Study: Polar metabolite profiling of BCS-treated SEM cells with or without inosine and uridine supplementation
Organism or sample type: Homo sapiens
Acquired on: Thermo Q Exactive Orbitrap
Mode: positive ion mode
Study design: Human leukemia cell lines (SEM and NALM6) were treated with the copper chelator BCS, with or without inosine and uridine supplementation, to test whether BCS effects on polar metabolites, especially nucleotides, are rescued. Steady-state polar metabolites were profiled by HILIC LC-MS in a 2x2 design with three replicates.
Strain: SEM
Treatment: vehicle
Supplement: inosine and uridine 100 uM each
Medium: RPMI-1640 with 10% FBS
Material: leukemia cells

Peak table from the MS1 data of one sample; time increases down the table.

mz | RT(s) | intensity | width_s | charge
255.043 | 270 | 3.2e5 | 7 | -
87.399 | 270 | 8.1e4 | 21 | -
327.077 | 270 | 6.9e4 | 20 | -
414.233 | 271 | 6.7e5 | 20 | -
417.997 | 271 | 4.1e5 | 46 | -
413.771 | 271 | 3.7e5 | 13 | -
414.050 | 271 | 2.9e5 | 17 | -
172.116 | 271 | 5.4e4 | 8 | -
108.044 | 272 | 1.6e5 | 38 | -
395.970 | 272 | 9.8e4 | 10 | -
242.211 | 272 | 8.2e4 | 21 | -
192.091 | 272 | 7.9e4 | 8 | -
126.055 | 272 | 7.5e4 | 9 | -
350.156 | 272 | 6.7e4 | 24 | -
128.107 | 272 | 6.6e4 | 9 | -
336.023 | 272 | 6.3e4 | 15 | -
544.033 | 273 | 2.4e5 | 51 | -
142.050 | 273 | 2.2e5 | 28 | -
810.038 | 273 | 1.4e5 | 40 | -
90.218 | 273 | 1.1e5 | 28 | -
152.034 | 273 | 8.3e4 | 8 | -
459.974 | 273 | 8.1e4 | 21 | -
796.584 | 273 | 7.0e4 | 18 | -
215.066 | 273 | 6.3e4 | 5 | -
139.163 | 273 | 3.7e4 | 9 | -
414.042 | 274 | 5.5e5 | 68 | -
200.184 | 274 | 7.1e4 | 17 | -
174.095 | 274 | 6.0e4 | 10 | -
133.101 | 274 | 5.3e4 | 7 | -
367.269 | 276 | 6.9e4 | 12 | -
119.085 | 277 | 1.6e5 | 33 | -
141.066 | 277 | 9.7e4 | 30 | -
120.044 | 277 | 7.6e4 | 12 | -
267.195 | 277 | 6.7e4 | 7 | -
415.097 | 278 | 6.3e5 | 15 | 1
398.976 | 278 | 1.4e5 | 17 | -
266.088 | 278 | 1.3e5 | 20 | -
414.059 | 278 | 1.3e5 | 7 | -
188.128 | 278 | 7.4e4 | 8 | -
658.510 | 278 | 7.1e4 | 14 | -
535.092 | 279 | 3.5e5 | 21 | -
150.058 | 279 | 2.0e5 | 7 | -
431.093 | 279 | 1.4e5 | 15 | -
103.039 | 279 | 1.2e5 | 44 | -
301.049 | 279 | 1.2e5 | 24 | -
780.588 | 279 | 9.0e4 | 45 | -
87.623 | 279 | 8.7e4 | 15 | -
269.211 | 279 | 8.5e4 | 7 | -
347.097 | 279 | 8.0e4 | 22 | -
769.590 | 279 | 7.3e4 | 10 | -
186.222 | 279 | 6.3e4 | 6 | -
183.102 | 279 | 5.7e4 | 8 | -
91.107 | 280 | 1.7e5 | 21 | -
560.046 | 280 | 1.2e5 | 23 | -
138.122 | 280 | 1.2e5 | 22 | -
155.081 | 280 | 1.1e5 | 74 | -
427.166 | 280 | 1.1e5 | 14 | -
791.624 | 280 | 1.1e5 | 64 | -
350.326 | 280 | 1.0e5 | 80 | -
72.050 | 280 | 9.7e4 | 23 | -
152.047 | 280 | 9.2e4 | 9 | -
392.119 | 280 | 8.0e4 | 18 | -
203.055 | 280 | 7.9e4 | 8 | -
284.125 | 281 | 5.5e5 | 29 | 1
537.192 | 281 | 1.2e5 | 54 | -
124.039 | 281 | 1.2e5 | 41 | -
180.146 | 281 | 1.1e5 | 22 | -
264.144 | 281 | 1.0e5 | 31 | -
128.034 | 281 | 9.1e4 | 39 | -
421.960 | 281 | 7.9e4 | 9 | -
870.944 | 281 | 7.4e4 | 15 | -
517.422 | 281 | 7.2e4 | 5 | -
93.021 | 281 | 4.8e4 | 10 | -
162.076 | 282 | 3.9e5 | 18 | -
118.082 | 282 | 2.6e5 | 18 | -
71.939 | 282 | 2.3e5 | 71 | -
368.315 | 282 | 9.6e4 | 86 | -
237.169 | 282 | 8.3e4 | 18 | -
396.199 | 282 | 8.2e4 | 27 | -
705.581 | 282 | 7.6e4 | 13 | -
665.464 | 284 | 1.2e5 | 163 | -
251.047 | 284 | 1.1e5 | 113 | -
267.084 | 284 | 9.8e4 | 92 | -
484.254 | 284 | 8.6e4 | 15 | -
447.346 | 284 | 7.7e4 | 12 | -
231.097 | 285 | 2.4e5 | 32 | -
438.378 | 285 | 2.3e5 | 24 | -
400.254 | 285 | 2.0e5 | 78 | -
289.072 | 285 | 1.9e5 | 32 | -
650.395 | 285 | 1.6e5 | 23 | -
84.508 | 285 | 1.4e5 | 12 | -
194.085 | 285 | 1.0e5 | 18 | -
147.080 | 285 | 1.0e5 | 95 | -
621.439 | 285 | 8.5e4 | 102 | -
254.211 | 285 | 8.0e4 | 32 | -
350.305 | 285 | 7.7e4 | 17 | -
434.311 | 285 | 7.4e4 | 9 | -
87.100 | 286 | 5.3e5 | 21 | -
134.106 | 286 | 1.5e5 | 20 | -
90.547 | 286 | 1.3e5 | 36 | -
72.050 | 286 | 1.1e5 | 8 | -
216.087 | 286 | 1.0e5 | 89 | -
228.232 | 286 | 8.5e4 | 58 | -
445.177 | 286 | 8.3e4 | 54 | -
493.980 | 286 | 7.6e4 | 8 | -
378.169 | 286 | 7.4e4 | 10 | -
336.311 | 286 | 7.2e4 | 9 | -
254.108 | 286 | 7.0e4 | 25 | -
139.163 | 286 | 6.8e4 | 12 | -
90.218 | 286 | 6.5e4 | 10 | -
173.129 | 287 | 1.4e5 | 21 | -
132.142 | 287 | 1.2e5 | 16 | -
403.118 | 287 | 1.1e5 | 72 | -
310.310 | 287 | 9.2e4 | 74 | -
141.123 | 287 | 9.2e4 | 15 | -
730.573 | 287 | 8.9e4 | 65 | -
287.087 | 287 | 8.8e4 | 23 | -
790.557 | 287 | 8.8e4 | 31 | -
534.401 | 287 | 8.7e4 | 10 | -
628.381 | 287 | 8.3e4 | 12 | -
337.329 | 287 | 7.4e4 | 9 | -
286.097 | 287 | 5.7e4 | 9 | -
132.061 | 288 | 1.2e5 | 14 | -
139.075 | 288 | 1.2e5 | 28 | -
131.082 | 288 | 1.0e5 | 65 | -
184.006 | 288 | 9.8e4 | 53 | -
468.389 | 288 | 9.7e4 | 102 | -
773.586 | 288 | 9.2e4 | 48 | -
146.081 | 288 | 8.7e4 | 17 | -
694.421 | 288 | 8.0e4 | 13 | -
74.087 | 288 | 5.7e4 | 12 | -
294.116 | 289 | 9.9e4 | 76 | -
118.121 | 289 | 8.8e4 | 15 | -
326.254 | 289 | 8.6e4 | 13 | -
129.066 | 289 | 8.0e4 | 18 | -
188.128 | 289 | 7.7e4 | 12 | -
118.090 | 291 | 1.9e5 | 28 | -
350.157 | 291 | 6.5e4 | 10 | -
377.166 | 292 | 2.4e5 | 86 | -
672.408 | 292 | 1.2e5 | 20 | -
118.052 | 292 | 1.2e5 | 16 | -
322.295 | 292 | 1.2e5 | 52 | -
274.274 | 292 | 7.6e4 | 52 | -
648.379 | 292 | 7.5e4 | 9 | -
564.359 | 292 | 6.6e4 | 18 | -
264.079 | 293 | 2.5e5 | 46 | -
432.279 | 293 | 1.2e5 | 31 | -
707.540 | 293 | 1.2e5 | 60 | -
206.066 | 293 | 1.1e5 | 62 | -
388.254 | 293 | 1.1e5 | 81 | -
200.184 | 293 | 8.5e4 | 17 | -
343.295 | 293 | 8.3e4 | 25 | -
221.121 | 293 | 5.3e4 | 8 | -
283.038 | 294 | 1.0e5 | 80 | -
814.687 | 294 | 7.8e4 | 69 | -
404.309 | 294 | 6.8e4 | 30 | -
84.508 | 295 | 1.5e5 | 8 | -
270.315 | 295 | 1.4e5 | 62 | -
72.050 | 295 | 1.0e5 | 63 | -
520.333 | 295 | 9.9e4 | 23 | -
362.157 | 295 | 8.5e4 | 47 | -
724.526 | 295 | 7.1e4 | 17 | -
730.538 | 295 | 6.4e4 | 9 | -
112.051 | 296 | 1.7e5 | 23 | -
90.547 | 296 | 1.3e5 | 7 | -
798.633 | 296 | 1.1e5 | 66 | -
173.133 | 296 | 7.4e4 | 14 | -
766.534 | 296 | 7.4e4 | 30 | -
180.175 | 297 | 6.1e4 | 8 | -
175.148 | 299 | 1.2e5 | 81 | -
164.092 | 299 | 1.2e5 | 42 | -
87.623 | 299 | 1.1e5 | 72 | -
433.331 | 299 | 1.1e5 | 99 | -
247.088 | 299 | 1.0e5 | 107 | -
461.207 | 299 | 9.4e4 | 67 | -
333.300 | 299 | 7.8e4 | 28 | -
156.020 | 299 | 7.1e4 | 6 | -
745.593 | 299 | 7.0e4 | 14 | -
254.084 | 299 | 6.5e4 | 15 | -
152.054 | 300 | 4.3e5 | 27 | -
140.044 | 300 | 2.8e5 | 28 | -
123.092 | 300 | 2.6e5 | 17 | -
156.066 | 300 | 1.7e5 | 34 | -
84.509 | 300 | 1.6e5 | 9 | -
155.075 | 300 | 1.2e5 | 22 | -
87.399 | 300 | 1.1e5 | 71 | -
769.592 | 300 | 8.8e4 | 16 | -
614.482 | 300 | 8.2e4 | 88 | -
340.348 | 300 | 8.1e4 | 13 | -
93.021 | 300 | 6.2e4 | 9 | -
716.557 | 300 | 5.7e4 | 14 | -
104.053 | 301 | 6.0e5 | 28 | -
351.010 | 301 | 1.8e5 | 50 | -
365.994 | 301 | 9.9e4 | 31 | -
718.537 | 301 | 9.8e4 | 39 | -
381.170 | 301 | 8.8e4 | 71 | -
413.022 | 301 | 8.0e4 | 14 | -
237.170 | 301 | 7.2e4 | 20 | -
172.067 | 301 | 7.2e4 | 23 | -
181.159 | 301 | 6.4e4 | 13 | -
